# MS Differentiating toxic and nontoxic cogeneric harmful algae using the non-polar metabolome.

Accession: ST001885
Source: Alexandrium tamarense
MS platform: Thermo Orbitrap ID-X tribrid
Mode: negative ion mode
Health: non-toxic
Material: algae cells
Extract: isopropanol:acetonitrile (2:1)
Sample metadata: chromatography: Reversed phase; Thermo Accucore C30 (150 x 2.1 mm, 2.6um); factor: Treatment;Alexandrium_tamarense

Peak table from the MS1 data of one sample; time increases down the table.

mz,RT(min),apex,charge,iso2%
420.229,1.52,2.0e5,-,-
837.483,1.52,1.6e5,-,-
312.168,1.52,1.1e5,-,-
721.365,1.52,1.0e5,1,-
369.147,1.52,8.3e4,-,-
548.273,1.53,3.1e5,-,-
1069.595,1.54,1.8e5,-,-
669.383,1.54,9.5e4,-,-
688.425,1.54,9.3e4,-,-
653.382,1.54,7.9e4,-,-
772.504,1.55,3.5e5,1,-
574.286,1.55,3.2e5,1,-
549.266,1.55,3.1e5,1,-
556.348,1.55,2.5e5,1,-
275.202,1.55,1.6e5,-,-
654.313,1.55,1.3e5,-,-
376.249,1.55,1.0e5,-,-
801.479,1.55,9.5e4,1,-
933.525,1.55,9.4e4,-,-
672.353,1.55,9.3e4,-,-
536.233,1.55,9.2e4,-,-
838.486,1.55,8.8e4,-,-
1019.486,1.55,8.7e4,-,-
865.499,1.55,7.3e4,-,-
511.292,1.55,4.1e5,1,-
422.255,1.55,1.6e5,-,-
490.243,1.55,1.3e5,-,-
633.303,1.55,1.1e5,1,-
872.535,1.55,8.4e4,-,-
653.318,1.56,1.6e5,1,-
405.228,1.56,1.6e5,1,-
560.343,1.56,1.5e5,-,-
967.669,1.57,3.7e5,1,13
544.745,1.57,2.3e5,-,-
574.320,1.57,2.1e5,1,-
540.749,1.57,1.9e5,-,-
941.660,1.57,1.5e5,1,38
751.406,1.57,1.5e5,1,-
353.233,1.57,9.6e4,-,-
1065.667,1.57,9.6e4,1,-
